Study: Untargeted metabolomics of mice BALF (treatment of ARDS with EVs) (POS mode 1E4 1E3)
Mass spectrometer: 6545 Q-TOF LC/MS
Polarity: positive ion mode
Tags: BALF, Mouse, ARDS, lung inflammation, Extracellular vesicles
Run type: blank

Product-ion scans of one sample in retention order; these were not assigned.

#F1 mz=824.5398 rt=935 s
- 71.0849 / 5
- 80.9469 / 9
- 86.1000 / 5
- 146.9823 / 22
- 263.0186 / 7
- 270.0236 / 2
- 273.9702 / 4
- 391.3646 / 4
- 421.1467 / 3
- 466.2835 / 3
- 478.3323 / 11
- 480.3255 / 3
- 503.3238 / 3
- 551.5096 / 7
- 552.5051 / 3
- 573.4862 / 8
- 640.2499 / 3
- 663.4794 / 2
- 669.4432 / 5
- 678.9180 / 3
- 697.4777 / 40
- 698.4901 / 6
- 726.8762 / 2
- 733.4599 / 3
- 756.1720 / 2
- 756.5505 / 100
- 757.5573 / 7
- 804.5591 / 3

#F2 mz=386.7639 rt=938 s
- 57.0684 / 2
- 74.0986 / 3
- 85.1030 / 5
- 86.0964 / 30
- 109.1011 / 5
- 125.0023 / 3
- 163.0150 / 6
- 166.0637 / 4
- 181.0250 / 1
- 182.0229 / 1
- 184.0717 / 1
- 211.0969 / 3
- 229.1831 / 1
- 240.1050 / 1
- 259.1425 / 1
- 277.2146 / 1
- 293.1821 / 1
- 295.1957 / 100
- 296.0633 / 2
- 296.1980 / 5
- 296.2659 / 2
- 309.1743 / 1
- 309.2130 / 2
- 313.2033 / 1
- 332.8819 / 2
- 355.0732 / 1

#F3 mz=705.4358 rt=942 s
- 57.0702 / 5
- 60.0782 / 4
- 99.1136 / 3
- 104.1058 / 1
- 184.0739 / 87
- 185.0730 / 5
- 199.0949 / 2
- 281.1640 / 3
- 287.7684 / 2
- 297.1685 / 3
- 335.1267 / 100
- 335.3435 / 2
- 335.9563 / 2
- 336.1366 / 4
- 342.9346 / 4
- 343.1543 / 3
- 363.1760 / 2
- 391.2079 / 3
- 393.1816 / 4
- 393.2448 / 3
- 393.2983 / 98
- 393.3719 / 2
- 394.3029 / 3
- 395.8627 / 1
- 459.1893 / 2
- 497.3765 / 1
- 628.4985 / 5
- 653.3749 / 2

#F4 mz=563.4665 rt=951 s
- 83.0574 / 6
- 111.0587 / 3
- 146.9836 / 11
- 173.9788 / 1
- 184.0722 / 1
- 202.0939 / 3
- 209.1157 / 12
- 237.1113 / 11
- 257.2507 / 5
- 259.0878 / 4
- 292.1314 / 3
- 313.2717 / 2
- 352.3567 / 2
- 425.2743 / 2
- 460.2699 / 4
- 478.3234 / 3
- 480.3326 / 2
- 483.1501 / 3
- 513.4335 / 3
- 517.3391 / 4
- 518.3341 / 3
- 519.2305 / 2
- 519.3270 / 2
- 530.1617 / 3
- 543.1891 / 4
- 545.4621 / 4
- 554.3893 / 1
- 563.4645 / 100

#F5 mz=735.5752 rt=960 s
- 86.0968 / 2
- 124.9999 / 1
- 184.0743 / 100
- 184.1394 / 2
- 185.0771 / 15
- 497.3482 / 1
- 735.5754 / 10

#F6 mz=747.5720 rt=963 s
- 104.1058 / 1
- 114.9962 / 1
- 184.0740 / 3
- 295.1846 / 2
- 323.6690 / 1
- 405.2446 / 2
- 469.3187 / 1
- 479.3352 / 1
- 503.4835 / 2
- 606.4927 / 1
- 613.7172 / 1
- 663.4957 / 1
- 683.0588 / 1
- 691.4912 / 1
- 715.4156 / 1
- 730.3591 / 4
- 734.5220 / 2
- 735.5491 / 2
- 737.0579 / 1
- 737.5884 / 1
- 738.1244 / 3
- 742.0211 / 4
- 743.0514 / 1
- 744.5575 / 1
- 747.5704 / 100

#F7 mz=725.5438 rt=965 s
- 77.0374 / 12
- 93.0665 / 15
- 109.0986 / 15
- 119.0842 / 29
- 135.1171 / 19
- 141.1433 / 16
- 146.9837 / 18
- 156.0147 / 12
- 161.1335 / 17
- 163.1479 / 12
- 184.0727 / 12
- 228.1441 / 15
- 270.2270 / 19
- 343.8319 / 20
- 347.9406 / 18
- 361.2751 / 41
- 362.2790 / 84
- 362.3160 / 11
- 364.2592 / 33
- 365.2645 / 60
- 447.4332 / 13
- 453.4816 / 12
- 475.4606 / 22
- 476.3090 / 13
- 478.3322 / 11
- 497.3810 / 13
- 542.4928 / 42
- 666.4849 / 100

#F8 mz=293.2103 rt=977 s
- 109.1011 / 100
- 149.0208 / 24
- 192.0976 / 10
- 201.9363 / 58
- 202.1864 / 32
- 217.1197 / 12
- 221.1427 / 26
- 236.2009 / 5
- 261.0822 / 20
- 262.0054 / 19
- 275.8969 / 8
- 293.2069 / 100

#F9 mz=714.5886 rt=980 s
- 86.0959 / 100
- 86.1206 / 6
- 159.1026 / 23
- 170.1130 / 24
- 289.1490 / 19
- 310.2084 / 12
- 373.0242 / 21
- 413.1363 / 15
- 480.3402 / 7
- 505.8495 / 8
- 509.4921 / 13
- 510.4576 / 7
- 523.7713 / 8
- 525.4132 / 32
- 526.4152 / 6
- 531.4357 / 14
- 532.4376 / 21
- 544.8509 / 9
- 555.5162 / 7
- 618.9666 / 31
- 654.5928 / 31
- 655.4597 / 27
- 656.4608 / 8
- 663.4782 / 17
- 664.4214 / 17
- 679.0737 / 19
- 682.5174 / 11
- 697.4737 / 11

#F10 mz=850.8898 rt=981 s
- 57.0683 / 2
- 80.9482 / 1
- 86.0977 / 4
- 104.1066 / 2
- 146.9825 / 2
- 186.2263 / 3
- 242.2850 / 1
- 267.1981 / 2
- 284.9519 / 3
- 321.9755 / 2
- 397.4141 / 9
- 398.4200 / 5
- 409.2434 / 2
- 425.4460 / 100
- 425.8624 / 2
- 426.4518 / 97
- 429.0894 / 2
- 453.4806 / 11
- 454.4812 / 4
- 478.3297 / 3
- 479.3326 / 2
- 526.3309 / 3
- 575.4917 / 2
- 581.2510 / 2
- 699.4090 / 4
- 745.4797 / 2
- 782.5620 / 7
- 804.5283 / 2

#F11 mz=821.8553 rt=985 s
- 97.0641 / 3
- 146.9842 / 6
- 184.0740 / 13
- 185.0737 / 4
- 296.1791 / 2
- 369.3882 / 2
- 370.3830 / 2
- 397.4165 / 100
- 425.4476 / 99
- 426.4484 / 5
- 439.2060 / 4
- 478.3329 / 3
- 502.3311 / 5
- 511.3519 / 2
- 524.7958 / 2
- 541.3021 / 2
- 551.5015 / 2
- 574.4933 / 2
- 648.8027 / 2
- 694.4485 / 3
- 753.5329 / 3
- 754.5378 / 7
- 756.5511 / 2
- 757.5733 / 3
- 762.4594 / 4
- 763.4731 / 3
- 790.5489 / 2
- 804.5491 / 2

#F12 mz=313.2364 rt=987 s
- 81.0682 / 1
- 91.0555 / 11
- 95.0852 / 3
- 130.1562 / 1
- 135.1126 / 3
- 149.0234 / 14
- 149.8812 / 1
- 157.0323 / 6
- 157.0574 / 1
- 221.1316 / 1
- 239.1552 / 2
- 270.1380 / 2
- 280.9992 / 2
- 281.1950 / 1
- 313.2362 / 100

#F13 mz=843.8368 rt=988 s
- 71.0866 / 5
- 73.0249 / 3
- 86.0963 / 4
- 131.0655 / 3
- 146.9829 / 4
- 336.0597 / 4
- 392.2198 / 2
- 397.4123 / 3
- 419.3968 / 65
- 420.4024 / 5
- 426.4519 / 2
- 447.4295 / 100
- 448.4322 / 10
- 475.4517 / 5
- 478.3286 / 2
- 479.3293 / 3
- 502.3257 / 3
- 526.3289 / 3
- 551.4917 / 3
- 659.5024 / 3
- 660.4996 / 3
- 661.4514 / 2
- 697.4846 / 2
- 742.5319 / 2
- 756.5460 / 5
- 781.5395 / 2
- 785.4526 / 4
- 785.4963 / 2

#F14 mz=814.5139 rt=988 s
- 57.0683 / 4
- 71.0710 / 5
- 86.0958 / 5
- 96.0907 / 4
- 146.9805 / 15
- 280.8955 / 2
- 409.1728 / 4
- 415.0321 / 4
- 460.4203 / 3
- 502.3308 / 4
- 528.3479 / 5
- 551.5062 / 8
- 573.4903 / 9
- 577.5117 / 3
- 611.3928 / 5
- 631.4946 / 3
- 697.4808 / 38
- 698.4747 / 9
- 746.4411 / 2
- 750.8380 / 4
- 754.5341 / 2
- 755.4984 / 5
- 756.5518 / 100
- 757.5537 / 22
- 757.9707 / 3
- 768.5305 / 2
- 780.3572 / 2
- 794.2495 / 2

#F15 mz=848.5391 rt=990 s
- 60.9760 / 4
- 67.0527 / 3
- 86.0964 / 21
- 146.9825 / 17
- 177.1132 / 4
- 196.0440 / 2
- 240.2407 / 4
- 397.4183 / 4
- 424.4374 / 3
- 425.4479 / 52
- 426.4400 / 4
- 451.3796 / 4
- 453.4842 / 5
- 502.3318 / 2
- 528.3231 / 2
- 574.4824 / 3
- 576.5013 / 3
- 576.5807 / 2
- 597.4885 / 16
- 622.4789 / 5
- 624.1997 / 3
- 635.6442 / 3
- 721.4803 / 27
- 780.5518 / 100
- 781.5622 / 7
- 805.5450 / 4
- 807.3221 / 2
- 848.5363 / 3

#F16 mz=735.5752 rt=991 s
- 86.0956 / 3
- 184.0745 / 100
- 184.1399 / 3
- 184.1616 / 1
- 185.0779 / 13
- 735.5757 / 12

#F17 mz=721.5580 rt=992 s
- 60.0787 / 3
- 80.0498 / 5
- 81.0531 / 2
- 86.0967 / 2
- 104.1078 / 2
- 124.9996 / 4
- 184.0740 / 100
- 185.0760 / 19
- 227.1314 / 3
- 261.0829 / 1
- 293.2073 / 2
- 295.1912 / 2
- 353.2603 / 2
- 397.2021 / 2
- 408.0381 / 1
- 447.4358 / 1
- 465.2493 / 2
- 478.3297 / 3
- 480.3330 / 2
- 498.3864 / 2
- 525.4080 / 1
- 526.4255 / 3
- 552.5031 / 1
- 641.3085 / 2
- 663.4565 / 1
- 698.4827 / 2
- 706.7969 / 1
- 721.5588 / 12

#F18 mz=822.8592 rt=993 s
- 130.1601 / 6
- 341.2263 / 3
- 370.3452 / 3
- 397.4173 / 100
- 398.4202 / 56
- 398.7658 / 5
- 425.4477 / 86
- 425.5173 / 4
- 426.3214 / 3
- 426.4518 / 69
- 463.2092 / 3
- 464.2604 / 5
- 465.2815 / 2
- 478.3333 / 4
- 479.3299 / 4
- 502.3296 / 24
- 520.2864 / 3
- 525.2922 / 3
- 531.2025 / 2
- 537.4856 / 3
- 549.4899 / 2
- 571.4683 / 3
- 697.4709 / 2
- 754.5416 / 7
- 755.5372 / 4
- 756.5444 / 4
- 780.5364 / 3
- 819.5204 / 3

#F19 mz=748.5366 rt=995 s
- 80.0502 / 2
- 184.0675 / 1
- 186.0814 / 1
- 279.2697 / 3
- 289.2879 / 1
- 364.2645 / 1
- 385.2741 / 3
- 425.4523 / 3
- 447.4367 / 1
- 448.4311 / 2
- 607.5026 / 1
- 615.4266 / 1
- 716.0944 / 1
- 725.1716 / 2
- 725.5456 / 1
- 732.5219 / 1
- 732.5547 / 1
- 748.5269 / 100

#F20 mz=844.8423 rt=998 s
- 61.0835 / 4
- 162.9521 / 3
- 228.0371 / 3
- 419.2631 / 5
- 419.3311 / 4
- 419.3976 / 100
- 420.3506 / 6
- 420.3994 / 70
- 420.8210 / 4
- 421.4076 / 8
- 425.4488 / 3
- 445.2402 / 3
- 447.4308 / 82
- 448.4337 / 73
- 471.3575 / 3
- 545.4513 / 4
- 597.4815 / 4
- 613.4708 / 3
- 614.3500 / 3
- 685.0021 / 4
- 697.4841 / 4
- 733.5306 / 6
- 742.5333 / 7
- 745.5628 / 3
- 756.5552 / 9
- 768.5582 / 4
- 780.5518 / 4
- 826.4700 / 4

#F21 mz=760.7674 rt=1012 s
- 86.0972 / 7
- 98.9854 / 1
- 104.1065 / 2
- 184.0739 / 100
- 185.0773 / 25
- 186.0781 / 11
- 214.2576 / 1
- 307.9366 / 1
- 425.4475 / 52
- 426.4499 / 2
- 513.2237 / 1

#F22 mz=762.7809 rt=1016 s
- 184.0737 / 1
- 425.4471 / 62
- 425.6542 / 1
- 426.1720 / 1
- 426.4473 / 6
- 427.4507 / 1
- 594.0102 / 1
- 716.4484 / 1
- 742.5209 / 1
- 746.1467 / 1
- 756.3425 / 1
- 762.7809 / 100

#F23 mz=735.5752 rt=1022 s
- 86.0960 / 2
- 104.1065 / 1
- 184.0741 / 100
- 184.1606 / 2
- 185.0770 / 12
- 552.5026 / 1
- 735.5743 / 12

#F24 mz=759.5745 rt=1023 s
- 57.0701 / 1
- 86.0984 / 2
- 184.0744 / 100
- 184.1261 / 3
- 185.0783 / 12
- 553.5203 / 1
- 759.5720 / 12

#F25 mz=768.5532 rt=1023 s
- 353.7150 / 1
- 363.0391 / 1
- 478.3316 / 1
- 485.2806 / 1
- 697.4727 / 1
- 729.5082 / 1
- 734.5637 / 1
- 756.5488 / 10
- 756.6595 / 1
- 757.2136 / 1
- 757.5458 / 1
- 768.5529 / 100

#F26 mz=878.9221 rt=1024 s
- 85.0979 / 4
- 171.0990 / 4
- 184.0770 / 5
- 185.0737 / 6
- 239.1839 / 9
- 296.0265 / 3
- 338.3474 / 12
- 425.4478 / 75
- 425.9525 / 6
- 426.4503 / 100
- 453.4814 / 82
- 453.7152 / 2
- 454.3350 / 6
- 454.4488 / 2
- 454.4818 / 97
- 454.5373 / 6
- 455.4810 / 4
- 551.5038 / 2
- 560.4601 / 3
- 697.4702 / 3
- 699.4836 / 5
- 756.5475 / 6
- 757.5581 / 4
- 780.5432 / 9
- 790.4994 / 3
- 795.6205 / 7
- 832.4556 / 4
- 862.5092 / 3

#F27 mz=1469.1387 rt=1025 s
- 86.0975 / 2
- 104.1071 / 3
- 124.9988 / 1
- 184.0745 / 78
- 184.1443 / 1
- 185.0764 / 6
- 198.0919 / 4
- 734.5729 / 32
- 735.5764 / 27
- 735.9139 / 1
- 736.5779 / 3
- 748.5877 / 2
- 749.5843 / 1
- 756.5476 / 1
- 819.6632 / 1
- 917.6391 / 1
- 1469.1383 / 100

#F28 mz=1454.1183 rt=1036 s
- 86.0965 / 3
- 104.1086 / 2
- 124.9982 / 2
- 184.0745 / 100
- 184.1302 / 1
- 185.0745 / 5
- 198.0860 / 3
- 325.1361 / 1
- 410.7096 / 2
- 706.5323 / 3
- 720.5543 / 46
- 721.5551 / 7
- 721.7028 / 2
- 734.5685 / 54
- 735.5760 / 12
- 735.6817 / 2
- 736.2830 / 1
- 736.5672 / 4
- 748.5739 / 3
- 749.5783 / 3
- 757.5493 / 3
- 819.6671 / 2
- 917.6379 / 3
- 1132.8301 / 3
- 1253.8713 / 2
- 1396.0251 / 1
- 1451.0385 / 1
- 1454.1154 / 91

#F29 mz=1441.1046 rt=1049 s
- 184.0738 / 100
- 184.1434 / 1
- 308.0721 / 3
- 503.3283 / 1
- 706.5393 / 23
- 707.2502 / 1
- 707.5419 / 14
- 708.2394 / 1
- 708.5486 / 3
- 734.5674 / 16
- 735.5737 / 23
- 740.5225 / 2
- 749.5947 / 2
- 750.4945 / 1
- 756.5449 / 2
- 804.5197 / 1
- 829.5504 / 1
- 919.6227 / 2
- 1120.3196 / 1
- 1131.3149 / 2
- 1441.1049 / 85

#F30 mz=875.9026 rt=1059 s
- 55.0523 / 2
- 85.1005 / 2
- 125.1333 / 2
- 186.2215 / 5
- 268.3010 / 2
- 281.0083 / 2
- 325.0024 / 1
- 369.3807 / 2
- 397.4168 / 100
- 398.4196 / 11
- 479.4955 / 96
- 479.5785 / 1
- 480.4942 / 10
- 525.4146 / 1
